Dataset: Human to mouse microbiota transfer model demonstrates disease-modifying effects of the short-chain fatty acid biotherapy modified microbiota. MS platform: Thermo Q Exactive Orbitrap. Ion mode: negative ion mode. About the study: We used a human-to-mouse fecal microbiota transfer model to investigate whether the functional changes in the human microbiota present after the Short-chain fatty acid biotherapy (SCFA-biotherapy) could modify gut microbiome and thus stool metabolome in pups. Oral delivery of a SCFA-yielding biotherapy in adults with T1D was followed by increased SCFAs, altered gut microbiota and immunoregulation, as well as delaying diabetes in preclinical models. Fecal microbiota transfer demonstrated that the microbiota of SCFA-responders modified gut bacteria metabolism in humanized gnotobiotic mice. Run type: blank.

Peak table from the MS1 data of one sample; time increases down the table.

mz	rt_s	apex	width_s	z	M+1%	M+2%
946.658	377	3.5e4	72	-	-	-
333.884	377	3.5e4	12	-	-	-
432.815	378	3.9e4	71	-	-	-
470.837	378	3.3e4	17	-	-	-
320.899	379	3.9e4	75	-	-	-
802.737	381	3.7e4	52	-	-	-
564.792	382	4.1e4	21	-	-	-
495.835	383	3.8e4	20	-	-	-
145.971	384	1.2e5	123	-	-	-
118.952	384	3.4e4	128	-	-	-
568.830	386	3.5e4	34	-	-	-
401.871	387	7.0e4	103	-	-	-
353.888	387	3.8e4	22	-	-	-
355.872	388	1.1e5	81	-	-	-
402.871	388	4.2e4	73	-	-	-
372.878	389	3.9e4	12	-	-	-
97.041	390	6.2e4	5	-	-	-
440.886	391	8.3e4	166	-	-	-
378.887	392	1.1e5	111	-	-	-
408.854	395	1.1e5	94	-	-	-
132.057	395	7.8e4	5	-	-	-
115.001	396	1.0e5	75	-	-	-
421.850	396	3.5e4	13	-	-	-
176.976	397	5.5e4	49	-	-	-
840.697	398	6.7e4	71	-	-	-
92.025	400	5.1e4	6	-	-	-
121.052	400	3.8e4	10	-	-	-
295.907	402	4.6e4	115	-	-	-
562.796	404	6.4e4	135	-	-	-
355.187	404	3.7e4	64	-	-	-
158.944	404	3.4e4	24	-	-	-
356.904	405	1.1e5	142	-	-	-
392.854	405	3.7e4	48	-	-	-
560.810	412	3.9e4	62	-	-	-
418.842	413	3.4e4	17	-	-	-
652.787	415	5.0e4	15	-	-	-
668.763	417	3.3e4	102	-	-	-
248.973	418	3.3e4	88	-	-	-
273.916	419	6.4e4	49	-	-	-
132.057	420	9.5e4	4	-	-	-
85.999	421	7.4e4	47	-	-	-
335.899	421	5.4e4	98	-	-	-
434.853	425	3.9e4	36	-	-	-
360.887	426	4.4e4	38	-	-	-
246.942	426	4.0e4	118	-	-	-
237.110	426	3.6e4	25	-	-	-
185.963	427	5.3e4	62	-	-	-
485.847	427	3.5e4	38	-	-	-
424.854	427	3.3e4	38	-	-	-
462.868	430	4.9e4	86	-	-	-
348.883	432	4.9e4	53	-	-	-
336.899	433	4.3e4	53	-	-	-
282.910	434	4.5e4	45	-	-	-
419.873	435	5.1e4	65	-	-	-
228.956	435	4.6e4	140	-	-	-
248.895	435	3.4e4	19	-	-	-
299.259	436	6.6e4	32	-	-	-
138.987	436	5.0e4	42	-	-	-
288.896	437	4.5e4	70	-	-	-
198.954	437	6.0e4	21	-	-	-
313.908	438	8.7e4	62	-	-	-
426.859	438	3.5e4	40	-	-	-
185.971	438	3.3e4	81	-	-	-
222.158	439	8.5e4	38	-	-	-
379.881	439	8.3e4	59	-	-	-
213.186	439	4.3e4	44	-	-	-
222.086	439	3.8e4	4	-	-	-
189.943	440	5.8e4	44	-	-	-
220.936	440	5.3e4	50	-	-	-
135.056	440	3.4e4	14	-	-	-
121.052	441	1.4e5	8	-	-	-
123.056	441	1.4e5	9	-	-	-
130.041	441	1.4e5	14	-	-	-
92.025	441	1.4e5	5	-	-	-
148.051	441	1.3e5	8	-	-	-
150.067	441	1.3e5	8	-	-	-
118.041	441	1.3e5	16	-	-	-
186.078	441	1.2e5	8	-	-	-
105.046	441	1.2e5	8	-	-	-
138.067	441	1.1e5	9	-	-	-
110.036	441	9.1e4	9	-	-	-
124.051	441	9.1e4	15	-	-	-
177.078	441	7.7e4	12	-	-	-
134.072	441	7.1e4	9	-	-	-
122.036	441	6.9e4	9	-	-	-
146.072	441	5.9e4	9	-	-	-
175.062	441	5.8e4	14	-	-	-
116.025	441	5.4e4	6	-	-	-
144.057	441	5.3e4	10	-	-	-
140.046	441	5.3e4	10	-	-	-
189.078	441	5.3e4	15	-	-	-
161.083	441	5.2e4	7	-	-	-
108.020	441	5.0e4	6	-	-	-
149.047	441	4.8e4	8	-	-	-
190.073	441	4.5e4	10	-	-	-
138.031	441	4.5e4	15	-	-	-
212.093	441	4.5e4	8	-	-	-
213.089	441	4.0e4	8	-	-	-
134.036	442	8.8e4	9	-	-	-
125.035	442	7.0e4	22	-	-	-
